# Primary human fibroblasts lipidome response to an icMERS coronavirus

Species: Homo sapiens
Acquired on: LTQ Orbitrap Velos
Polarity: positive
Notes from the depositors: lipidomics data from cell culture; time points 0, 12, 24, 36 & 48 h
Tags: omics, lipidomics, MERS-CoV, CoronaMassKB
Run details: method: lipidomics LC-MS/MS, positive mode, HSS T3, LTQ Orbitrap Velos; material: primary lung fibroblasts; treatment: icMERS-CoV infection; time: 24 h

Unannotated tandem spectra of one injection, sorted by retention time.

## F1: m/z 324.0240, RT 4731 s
**++ (4-15%)** 179.152, 246.163, 288.280, 296.215
**+++ (15-50%)** 266.053, 305.340, 307.271
**++++ (above 50% of base peak)** 264.012, 264.996, 306.304

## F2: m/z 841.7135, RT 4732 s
**+ (below 4%)** 805.944
**++ (4-15%)** 756.648, 781.722, 783.791, 824.792
**+++ (15-50%)** 782.767, 823.838
**++++ (above 50% of base peak)** 184.003

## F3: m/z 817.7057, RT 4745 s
**+ (below 4%)** 758.681
**++ (4-15%)** 186.117, 800.892
**+++ (15-50%)** 184.987, 799.796
**++++ (above 50% of base peak)** 184.012

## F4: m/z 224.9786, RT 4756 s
**+ (below 4%)** 182.102
**++ (4-15%)** 169.142, 197.133, 206.179, 208.080
**+++ (15-50%)** 165.058, 183.148, 183.982, 207.221
**++++ (above 50% of base peak)** 179.017

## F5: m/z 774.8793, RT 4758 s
**++++ (above 50% of base peak)** 184.073, 774.878

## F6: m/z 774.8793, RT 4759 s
**+ (below 4%)** 650.776, 715.749
**++ (4-15%)** 390.284, 414.373, 633.769, 714.792, 731.651, 756.873, 757.760
**++++ (above 50% of base peak)** 183.984

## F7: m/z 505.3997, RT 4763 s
**++ (4-15%)** 421.352, 431.411, 446.403, 461.310, 463.553
**+++ (15-50%)** 445.402, 447.281, 488.438, 497.336
**++++ (above 50% of base peak)** 487.545

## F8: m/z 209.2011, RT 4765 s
**++ (4-15%)** 135.030, 147.109, 187.077
**+++ (15-50%)** 139.152, 151.124, 168.034, 181.187, 182.056
**++++ (above 50% of base peak)** 149.160, 167.081

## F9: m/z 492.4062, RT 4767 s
**++ (4-15%)** 405.330, 407.270, 434.374, 473.746, 484.033
**+++ (15-50%)** 432.443, 433.343, 474.522, 475.493
**++++ (above 50% of base peak)** 447.504

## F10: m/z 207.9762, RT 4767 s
**+ (below 4%)** 90.996, 114.136, 157.050, 166.086, 190.157, 202.135
**++++ (above 50% of base peak)** 207.976

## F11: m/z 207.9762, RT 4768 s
**++ (4-15%)** 121.002, 134.996, 150.168, 166.875, 180.139, 191.107
**+++ (15-50%)** 161.099, 162.102, 166.197
**++++ (above 50% of base peak)** 190.241

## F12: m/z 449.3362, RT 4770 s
**+++ (15-50%)** 141.081, 142.120, 289.342, 290.195, 308.316, 389.307, 391.172, 432.414
**++++ (above 50% of base peak)** 291.131, 431.423

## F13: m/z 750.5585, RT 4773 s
**++ (4-15%)** 609.746
**+++ (15-50%)** 361.374, 364.405, 387.454, 690.682, 691.867
**++++ (above 50% of base peak)** 184.029, 390.329, 626.703, 732.717

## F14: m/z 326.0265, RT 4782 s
**++ (4-15%)** 181.034, 209.153, 268.242, 281.247, 284.198, 291.328, 309.227
**+++ (15-50%)** 267.074, 308.332
**++++ (above 50% of base peak)** 266.066

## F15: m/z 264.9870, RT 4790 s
**+ (below 4%)** 247.972
**++ (4-15%)** 207.003, 221.993
**+++ (15-50%)** 224.979
**++++ (above 50% of base peak)** 222.977, 223.978, 264.987

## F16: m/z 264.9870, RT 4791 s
**++ (4-15%)** 134.088, 205.156, 207.123, 209.137
**+++ (15-50%)** 219.094, 223.139, 246.226
**++++ (above 50% of base peak)** 132.080, 133.166, 247.277

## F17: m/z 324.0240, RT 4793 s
**+++ (15-50%)** 222.977, 264.003
**++++ (above 50% of base peak)** 264.987

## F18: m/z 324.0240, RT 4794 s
**++ (4-15%)** 279.309
**+++ (15-50%)** 179.129, 180.084, 266.104, 282.214, 305.293, 307.322
**++++ (above 50% of base peak)** 264.049, 265.075, 306.251

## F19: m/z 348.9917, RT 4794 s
**+++ (15-50%)** 107.099, 188.862, 215.019
**++++ (above 50% of base peak)** 179.027, 288.983, 301.987

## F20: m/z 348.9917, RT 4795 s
**++ (4-15%)** 321.117, 332.363
**+++ (15-50%)** 179.003, 289.186, 291.056, 304.260, 330.216, 340.260
**++++ (above 50% of base peak)** 307.287, 331.290

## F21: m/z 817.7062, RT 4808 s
**+ (below 4%)** 757.854, 758.792
**++ (4-15%)** 186.066
**+++ (15-50%)** 185.006, 799.848
**++++ (above 50% of base peak)** 183.990

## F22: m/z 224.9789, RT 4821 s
**++ (4-15%)** 137.102, 150.977, 165.197, 189.157, 206.246, 208.176
**+++ (15-50%)** 183.086, 183.987
**++++ (above 50% of base peak)** 179.014, 207.145

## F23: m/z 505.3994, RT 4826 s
**++ (4-15%)** 417.240, 419.410, 431.525, 443.461
**+++ (15-50%)** 444.829, 445.451, 447.292, 488.513, 496.369
**++++ (above 50% of base peak)** 487.502

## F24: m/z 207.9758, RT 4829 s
**+ (below 4%)** 97.892, 134.935, 166.086, 166.159, 176.209, 190.123, 190.158
**++++ (above 50% of base peak)** 207.976

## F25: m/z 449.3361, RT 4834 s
**+++ (15-50%)** 85.084, 141.099, 142.059, 289.049, 309.305, 389.287
**++++ (above 50% of base peak)** 290.154, 291.158, 391.141, 431.506

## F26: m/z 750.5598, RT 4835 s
**+ (below 4%)** 387.292, 451.980, 503.418, 540.830, 595.211, 649.638
**++ (4-15%)** 186.078, 626.583
**+++ (15-50%)** 185.077
**++++ (above 50% of base peak)** 184.073

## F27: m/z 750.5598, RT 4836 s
**++ (4-15%)** 185.220
**+++ (15-50%)** 364.307, 387.432, 690.617, 707.751, 733.641
**++++ (above 50% of base peak)** 184.122, 390.392, 626.727, 732.708

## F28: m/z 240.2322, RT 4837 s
**++ (4-15%)** 72.086, 197.083, 198.200, 212.134
**+++ (15-50%)** 100.118, 180.139, 222.087, 223.147
**++++ (above 50% of base peak)** 181.000, 181.961

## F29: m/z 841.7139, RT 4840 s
**++ (4-15%)** 559.544, 764.484, 783.685, 807.115, 824.624
**+++ (15-50%)** 756.773, 781.869, 782.719, 823.779
**++++ (above 50% of base peak)** 183.974

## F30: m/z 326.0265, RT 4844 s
**++ (4-15%)** 249.180, 251.039, 265.124, 284.066, 290.264, 291.214, 309.121
**+++ (15-50%)** 267.106, 308.307
**++++ (above 50% of base peak)** 265.986

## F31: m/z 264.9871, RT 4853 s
**+ (below 4%)** 207.003, 247.972
**++ (4-15%)** 221.993
**+++ (15-50%)** 224.979
**++++ (above 50% of base peak)** 222.977, 223.978, 264.987

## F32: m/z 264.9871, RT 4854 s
**++ (4-15%)** 205.198, 219.184
**+++ (15-50%)** 134.136, 177.164, 181.135, 207.068, 229.209, 248.261
**++++ (above 50% of base peak)** 132.150, 133.075

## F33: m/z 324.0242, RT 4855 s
**++ (4-15%)** 139.122, 210.155, 282.183
**+++ (15-50%)** 179.091, 266.120, 305.317, 307.297
**++++ (above 50% of base peak)** 264.184, 264.977, 306.259

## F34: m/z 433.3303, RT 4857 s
**+ (below 4%)** 415.922
**++ (4-15%)** 158.067, 192.907
**+++ (15-50%)** 149.023, 208.953, 210.950
**++++ (above 50% of base peak)** 98.984

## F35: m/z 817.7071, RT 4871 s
**+ (below 4%)** 758.660
**++ (4-15%)** 186.080, 757.789, 800.828
**+++ (15-50%)** 185.013, 799.914
**++++ (above 50% of base peak)** 184.017

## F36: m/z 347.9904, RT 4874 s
**++++ (above 50% of base peak)** 91.926, 112.077, 112.104, 154.160, 288.891, 288.985, 341.051, 346.192

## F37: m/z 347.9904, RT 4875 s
**++ (4-15%)** 195.155, 287.185, 291.203, 305.345, 313.317, 330.328, 340.772
**+++ (15-50%)** 289.126, 332.382
**++++ (above 50% of base peak)** 331.241

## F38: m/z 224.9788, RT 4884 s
**++ (4-15%)** 139.036, 165.099, 182.002, 184.015, 189.191, 197.043, 208.046
**+++ (15-50%)** 183.064, 207.171
**++++ (above 50% of base peak)** 178.983

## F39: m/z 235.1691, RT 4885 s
**+ (below 4%)** 175.204, 178.130, 203.162, 207.164
**++ (4-15%)** 177.092, 179.176, 193.073, 218.086
**+++ (15-50%)** 217.171
**++++ (above 50% of base peak)** 118.063

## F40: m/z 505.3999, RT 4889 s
**++ (4-15%)** 255.258, 390.189, 417.347, 443.420, 446.471
**+++ (15-50%)** 445.423, 447.407, 488.379
**++++ (above 50% of base peak)** 487.451, 497.183

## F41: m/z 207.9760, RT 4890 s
**+ (below 4%)** 128.128, 136.869, 148.111, 166.086, 188.885, 190.122, 190.160
**++++ (above 50% of base peak)** 207.976

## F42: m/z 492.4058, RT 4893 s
**++ (4-15%)** 270.290, 407.174, 446.768
**+++ (15-50%)** 432.334, 434.225, 448.086, 484.017
**++++ (above 50% of base peak)** 447.397, 474.448, 475.394

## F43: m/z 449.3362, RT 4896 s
**++ (4-15%)** 308.334
**+++ (15-50%)** 142.108, 289.264, 290.225, 309.316, 389.354
**++++ (above 50% of base peak)** 141.075, 291.310, 391.220, 431.443

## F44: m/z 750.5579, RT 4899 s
**+ (below 4%)** 206.968, 407.884, 746.797
**++ (4-15%)** 186.077, 387.290, 422.095, 566.895, 626.585
**+++ (15-50%)** 185.077
**++++ (above 50% of base peak)** 184.073

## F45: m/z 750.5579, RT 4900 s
**++ (4-15%)** 707.400, 731.955
**+++ (15-50%)** 387.390, 715.771, 733.601
**++++ (above 50% of base peak)** 184.012, 364.387, 390.344, 626.713, 732.715

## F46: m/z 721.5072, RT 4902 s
**+++ (15-50%)** 185.224, 597.757, 617.736, 636.453, 662.891, 663.575, 665.453
**++++ (above 50% of base peak)** 184.021, 661.427, 703.637

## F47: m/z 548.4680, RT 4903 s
**++ (4-15%)** 513.441
**+++ (15-50%)** 418.347, 446.653, 489.311, 490.423, 539.808, 540.572
**++++ (above 50% of base peak)** 475.478, 530.617, 531.590

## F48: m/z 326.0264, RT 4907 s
**++ (4-15%)** 265.216, 268.156, 284.139, 291.158, 297.328, 307.267, 309.222
**+++ (15-50%)** 267.117, 308.301
**++++ (above 50% of base peak)** 266.033

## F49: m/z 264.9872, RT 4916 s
**+ (below 4%)** 207.003
**++ (4-15%)** 221.993
**+++ (15-50%)** 224.979
**++++ (above 50% of base peak)** 222.977, 223.978, 264.987

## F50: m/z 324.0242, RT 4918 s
**++ (4-15%)** 235.076, 263.253, 268.263, 279.142
**+++ (15-50%)** 179.116, 180.010, 266.128, 282.195
**++++ (above 50% of base peak)** 264.057, 265.080

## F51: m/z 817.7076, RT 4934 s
**+ (below 4%)** 800.680
**++ (4-15%)** 186.052, 757.656, 758.627
**+++ (15-50%)** 184.988, 799.845
**++++ (above 50% of base peak)** 183.985

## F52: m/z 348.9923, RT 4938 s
**+++ (15-50%)** 206.992, 251.269, 255.186, 273.233, 289.164, 290.955, 306.059, 313.337, 340.777
**++++ (above 50% of base peak)** 331.270

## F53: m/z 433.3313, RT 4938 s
**++ (4-15%)** 179.026, 202.209, 221.805, 250.920, 322.912, 358.302
**+++ (15-50%)** 149.023, 208.953, 210.950
**++++ (above 50% of base peak)** 98.984

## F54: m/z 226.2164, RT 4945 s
**++ (4-15%)** 123.152, 169.146, 184.155, 210.099
**+++ (15-50%)** 180.055, 181.084, 209.152
**++++ (above 50% of base peak)** 166.166, 167.137, 208.151

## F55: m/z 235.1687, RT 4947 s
**+ (below 4%)** 175.096
**++ (4-15%)** 179.143, 193.054, 217.263
**++++ (above 50% of base peak)** 118.137

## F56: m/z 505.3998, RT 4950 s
**++ (4-15%)** 417.269, 420.100, 446.306, 459.440, 462.655
**+++ (15-50%)** 445.356, 447.355, 488.467, 496.913
**++++ (above 50% of base peak)** 487.513

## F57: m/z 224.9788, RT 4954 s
**++ (4-15%)** 169.056, 183.093, 184.005, 197.091, 208.163, 209.039
**+++ (15-50%)** 165.081, 189.177
**++++ (above 50% of base peak)** 179.051, 207.187

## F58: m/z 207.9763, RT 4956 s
**+ (below 4%)** 93.019, 115.094, 147.174, 166.086
**++++ (above 50% of base peak)** 207.976

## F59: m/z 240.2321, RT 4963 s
**++ (4-15%)** 152.149, 179.078, 196.166, 199.164
**+++ (15-50%)** 100.085, 180.198, 222.212, 223.182
**++++ (above 50% of base peak)** 181.040, 181.968

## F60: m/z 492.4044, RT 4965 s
**++ (4-15%)** 419.420, 432.357
**+++ (15-50%)** 270.324, 433.334, 434.241, 457.430, 475.529, 484.024
**++++ (above 50% of base peak)** 447.435, 474.529

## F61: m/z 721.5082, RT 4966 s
**+++ (15-50%)** 437.659, 489.545, 491.509, 533.579, 595.485, 617.650, 647.547, 661.497
**++++ (above 50% of base peak)** 184.019, 703.701

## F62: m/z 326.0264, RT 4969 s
**+ (below 4%)** 222.994
**++ (4-15%)** 223.978
**+++ (15-50%)** 224.979, 266.005
**++++ (above 50% of base peak)** 266.989

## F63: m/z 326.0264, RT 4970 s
**+ (below 4%)** 183.106, 269.239, 283.051
**++ (4-15%)** 241.143, 268.078, 307.336, 309.171
**+++ (15-50%)** 267.017, 308.198
**++++ (above 50% of base peak)** 265.960

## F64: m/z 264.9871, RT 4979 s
**+ (below 4%)** 207.003, 247.972
**++ (4-15%)** 221.993
**+++ (15-50%)** 224.979
**++++ (above 50% of base peak)** 222.977, 223.978, 264.987

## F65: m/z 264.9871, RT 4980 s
**++ (4-15%)** 181.044, 237.206, 248.189
**+++ (15-50%)** 134.146, 205.129, 207.129, 246.224
**++++ (above 50% of base peak)** 132.048, 133.137, 247.250

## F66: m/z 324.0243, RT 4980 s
**+++ (15-50%)** 222.977, 264.003
**++++ (above 50% of base peak)** 264.987

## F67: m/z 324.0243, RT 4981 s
**++ (4-15%)** 180.060, 181.092, 239.175, 281.244
**+++ (15-50%)** 266.066, 305.364, 307.308
**++++ (above 50% of base peak)** 263.939, 265.008, 306.271

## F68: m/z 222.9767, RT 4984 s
**++ (4-15%)** 195.234
**+++ (15-50%)** 163.060, 165.077, 167.103, 177.106, 181.159, 181.985, 204.216, 206.067
**++++ (above 50% of base peak)** 205.144

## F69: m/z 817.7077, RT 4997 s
**++ (4-15%)** 186.062, 757.722, 800.766
**+++ (15-50%)** 185.081, 799.907
**++++ (above 50% of base peak)** 183.999

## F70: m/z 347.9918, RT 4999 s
**+++ (15-50%)** 104.000, 107.086, 138.002, 146.967, 169.996, 196.233
**++++ (above 50% of base peak)** 112.076, 222.978, 278.807

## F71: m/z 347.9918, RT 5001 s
**++ (4-15%)** 303.719, 305.286, 322.014
**+++ (15-50%)** 179.038, 291.128, 313.339, 332.340, 340.362
**++++ (above 50% of base peak)** 289.202, 331.326

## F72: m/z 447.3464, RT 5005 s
**+ (below 4%)** 429.431, 431.214
**++ (4-15%)** 148.949, 287.923
**+++ (15-50%)** 85.053, 99.013, 307.193
**++++ (above 50% of base peak)** 141.050, 289.122

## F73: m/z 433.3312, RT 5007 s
**+ (below 4%)** 151.891
**++ (4-15%)** 95.115, 199.792, 328.921
**+++ (15-50%)** 149.023, 208.953, 210.950
**++++ (above 50% of base peak)** 98.984

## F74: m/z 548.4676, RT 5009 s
**++ (4-15%)** 418.280, 487.577
**+++ (15-50%)** 463.225, 474.750, 488.520, 491.424
**++++ (above 50% of base peak)** 489.466, 530.671, 531.576, 540.245

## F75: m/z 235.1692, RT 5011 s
**+ (below 4%)** 199.132
**++ (4-15%)** 179.126, 193.056, 207.257
**+++ (15-50%)** 217.180
**++++ (above 50% of base peak)** 118.079

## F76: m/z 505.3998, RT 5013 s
**+++ (15-50%)** 431.752, 435.221, 446.425, 447.276, 463.476, 469.386, 496.844, 497.557
**++++ (above 50% of base peak)** 445.405, 488.455

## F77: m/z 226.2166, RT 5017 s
**++ (4-15%)** 184.195
**+++ (15-50%)** 71.993, 100.119, 167.186, 180.146, 181.005, 185.112, 209.242
**++++ (above 50% of base peak)** 166.157, 208.190

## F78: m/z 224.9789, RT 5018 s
**++ (4-15%)** 123.033, 183.030, 197.147
**+++ (15-50%)** 151.141, 165.155, 184.016, 189.225, 208.098
**++++ (above 50% of base peak)** 179.074, 207.184

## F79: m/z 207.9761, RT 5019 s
**+ (below 4%)** 148.112, 159.126, 166.087, 170.035, 190.159
**++++ (above 50% of base peak)** 207.976

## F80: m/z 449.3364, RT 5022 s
**+++ (15-50%)** 141.159, 142.152, 289.260, 290.209, 291.214, 309.236, 389.243, 391.249, 433.192
**++++ (above 50% of base peak)** 431.383

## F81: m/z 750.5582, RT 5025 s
**+++ (15-50%)** 185.033, 567.540, 609.691, 626.686, 690.482, 733.873
**++++ (above 50% of base peak)** 184.090, 364.250, 390.339, 732.847

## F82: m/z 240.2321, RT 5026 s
**++ (4-15%)** 164.171, 198.252, 204.200, 224.279
**+++ (15-50%)** 212.150, 222.236, 223.214
**++++ (above 50% of base peak)** 180.012, 181.018, 181.988

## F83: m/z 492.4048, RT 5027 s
**++ (4-15%)** 307.255, 407.275
**+++ (15-50%)** 270.285, 433.387, 434.345, 475.533, 483.769
**++++ (above 50% of base peak)** 432.389, 447.456, 474.567

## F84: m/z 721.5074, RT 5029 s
**+++ (15-50%)** 503.529, 547.532, 637.526, 685.757, 702.305, 704.787, 705.691
**++++ (above 50% of base peak)** 183.972, 661.617, 703.660

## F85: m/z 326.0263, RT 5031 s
**+ (below 4%)** 222.994
**++ (4-15%)** 223.978
**+++ (15-50%)** 224.979, 266.005
**++++ (above 50% of base peak)** 266.989

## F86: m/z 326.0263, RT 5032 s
**+ (below 4%)** 219.145
**++ (4-15%)** 165.064, 206.171, 265.134, 268.195, 290.301, 309.301
**+++ (15-50%)** 267.125, 308.322
**++++ (above 50% of base peak)** 266.065

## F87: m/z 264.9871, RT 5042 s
**++ (4-15%)** 221.993
**+++ (15-50%)** 224.979
**++++ (above 50% of base peak)** 222.977, 223.978, 264.987

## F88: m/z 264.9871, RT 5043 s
**++ (4-15%)** 123.046, 205.057, 223.159, 229.272, 237.210, 248.227
**+++ (15-50%)** 132.103, 181.160
**++++ (above 50% of base peak)** 133.103, 247.218

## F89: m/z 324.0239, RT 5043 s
**+++ (15-50%)** 222.977, 264.003
**++++ (above 50% of base peak)** 264.987

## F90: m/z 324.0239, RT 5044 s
**++ (4-15%)** 296.326
**+++ (15-50%)** 179.112, 180.043, 263.309, 266.085, 307.350
**++++ (above 50% of base peak)** 264.099, 264.961, 305.283, 306.297

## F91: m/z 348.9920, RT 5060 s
**+++ (15-50%)** 121.105, 151.895, 214.820, 246.961, 292.832, 297.207, 323.994
**++++ (above 50% of base peak)** 171.178, 261.151, 288.982

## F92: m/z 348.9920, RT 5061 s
**++ (4-15%)** 273.053, 279.288, 291.005, 303.206, 313.337, 321.261
**+++ (15-50%)** 195.165, 261.195, 289.178
**++++ (above 50% of base peak)** 331.299

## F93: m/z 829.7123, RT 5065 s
**+ (below 4%)** 530.444, 793.875
**++ (4-15%)** 573.548, 575.571, 636.132, 769.641, 771.848, 812.881
**+++ (15-50%)** 811.810
**++++ (above 50% of base peak)** 183.988

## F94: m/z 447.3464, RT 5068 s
**+ (below 4%)** 429.411
**++ (4-15%)** 148.983
**+++ (15-50%)** 85.029, 99.031, 307.174
**++++ (above 50% of base peak)** 141.042, 289.099

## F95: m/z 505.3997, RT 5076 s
**+++ (15-50%)** 265.206, 417.393, 419.931, 431.447, 443.919, 469.451, 488.443
**++++ (above 50% of base peak)** 445.348, 447.228, 496.971

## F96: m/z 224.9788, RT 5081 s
**++ (4-15%)** 125.046, 168.172, 184.000, 189.218, 197.211
**+++ (15-50%)** 165.180, 183.140, 206.149
**++++ (above 50% of base peak)** 179.012, 207.172

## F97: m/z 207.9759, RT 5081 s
**+ (below 4%)** 163.187, 166.086, 177.998, 178.806
**++++ (above 50% of base peak)** 207.976

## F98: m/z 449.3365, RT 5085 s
**+++ (15-50%)** 85.080, 142.121, 290.177, 291.269, 308.261, 389.348, 391.314, 432.529
**++++ (above 50% of base peak)** 141.148, 431.473

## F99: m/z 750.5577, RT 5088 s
**+++ (15-50%)** 361.269, 692.492, 733.739
**++++ (above 50% of base peak)** 184.022, 185.083, 364.293, 390.383, 626.672, 690.610, 732.803

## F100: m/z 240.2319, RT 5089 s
**++ (4-15%)** 72.103, 168.142, 179.055, 194.203
**+++ (15-50%)** 100.133, 180.056, 223.199
**++++ (above 50% of base peak)** 181.009, 181.955, 222.202
